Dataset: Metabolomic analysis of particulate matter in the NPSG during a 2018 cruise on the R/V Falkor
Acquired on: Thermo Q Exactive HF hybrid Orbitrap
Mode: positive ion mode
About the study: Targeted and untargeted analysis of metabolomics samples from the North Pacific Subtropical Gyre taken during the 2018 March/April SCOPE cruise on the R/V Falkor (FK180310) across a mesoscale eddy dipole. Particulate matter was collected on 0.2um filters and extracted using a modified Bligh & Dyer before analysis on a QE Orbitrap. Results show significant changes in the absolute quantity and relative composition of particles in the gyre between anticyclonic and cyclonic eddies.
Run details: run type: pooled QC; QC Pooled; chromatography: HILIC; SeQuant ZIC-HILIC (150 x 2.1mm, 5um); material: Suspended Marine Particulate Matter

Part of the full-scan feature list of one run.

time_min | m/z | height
13.84 | 269.139 | 4.1e4
13.84 | 398.911 | 4.1e4
13.84 | 115.557 | 4.1e4
13.84 | 253.949 | 3.8e4
13.85 | 469.918 | 2.4e5
13.85 | 252.977 | 2.1e5
13.85 | 470.883 | 2.1e5
13.85 | 407.936 | 1.7e5
13.85 | 220.024 | 1.3e5
13.85 | 103.051 | 1.2e5
13.85 | 262.034 | 8.0e4
13.85 | 535.895 | 8.0e4
13.85 | 270.975 | 7.5e4
13.85 | 254.962 | 7.2e4
13.85 | 482.966 | 7.2e4
13.85 | 814.902 | 7.1e4
13.85 | 585.862 | 7.0e4
13.85 | 535.507 | 6.2e4
13.85 | 712.953 | 5.6e4
13.85 | 713.888 | 5.5e4
13.85 | 253.965 | 5.2e4
13.85 | 322.934 | 4.8e4
13.85 | 699.808 | 4.0e4
13.85 | 655.832 | 3.3e4
13.87 | 134.027 | 9.6e4
13.87 | 510.847 | 9.0e4
13.87 | 354.924 | 6.9e4
13.87 | 815.855 | 6.2e4
13.87 | 563.894 | 5.0e4
13.87 | 205.998 | 4.1e4
13.87 | 232.155 | 3.9e4
13.87 | 584.814 | 3.8e4
13.87 | 463.926 | 3.8e4
13.88 | 421.902 | 1.7e5
13.88 | 396.914 | 1.6e5
13.88 | 609.863 | 1.0e5
13.88 | 147.984 | 7.3e4
13.88 | 261.997 | 5.9e4
13.88 | 237.149 | 4.8e4
13.88 | 163.075 | 3.9e4
13.90 | 167.071 | 3.5e4
13.90 | 222.149 | 3.4e4
13.90 | 153.074 | 3.0e4
13.91 | 114.559 | 2.4e5
13.91 | 111.040 | 1.6e5
13.91 | 246.028 | 1.0e5
13.91 | 251.985 | 9.6e4
13.91 | 464.877 | 5.3e4
13.93 | 73.532 | 1.6e5
13.93 | 95.546 | 5.7e4
13.93 | 179.010 | 5.7e4
13.93 | 284.295 | 5.0e4
13.95 | 122.547 | 9.1e4
13.95 | 261.005 | 5.8e4
13.95 | 551.873 | 4.3e4
13.95 | 180.102 | 4.3e4
13.95 | 335.964 | 3.2e4
13.95 | 152.107 | 3.2e4
13.96 | 247.025 | 6.7e4
13.96 | 95.049 | 4.9e4
13.96 | 163.133 | 4.0e4
13.96 | 249.185 | 3.6e4
13.96 | 278.212 | 3.4e4
13.96 | 202.180 | 3.2e4
13.98 | 152.047 | 4.2e4
13.98 | 192.138 | 3.7e4
13.99 | 157.170 | 2.7e4
14.01 | 436.879 | 5.7e4
14.01 | 161.096 | 4.6e4
14.01 | 182.045 | 3.1e4
14.01 | 187.144 | 3.0e4
14.01 | 139.087 | 2.8e4
14.02 | 310.310 | 6.2e4
14.02 | 378.212 | 4.8e4
14.04 | 363.961 | 1.2e5
14.04 | 197.992 | 6.9e4
14.04 | 255.159 | 4.8e4
14.04 | 423.899 | 4.5e4
14.04 | 227.277 | 3.5e4
14.04 | 223.023 | 3.4e4
14.04 | 355.888 | 3.2e4
14.05 | 241.004 | 1.1e5
14.05 | 213.099 | 1.1e5
14.05 | 322.947 | 8.4e4
14.05 | 195.959 | 7.8e4
14.05 | 279.961 | 6.1e4
14.05 | 365.958 | 4.7e4
14.05 | 381.971 | 4.1e4
14.05 | 376.233 | 3.8e4
14.05 | 228.123 | 3.8e4
14.07 | 91.543 | 6.1e4
14.08 | 380.228 | 3.1e4
14.10 | 385.935 | 8.8e4
14.10 | 340.945 | 8.6e4
14.10 | 585.875 | 4.1e4
14.10 | 241.107 | 3.6e4
14.10 | 182.045 | 3.6e4
14.10 | 655.832 | 2.9e4
14.10 | 181.979 | 2.9e4
14.12 | 244.191 | 4.0e4
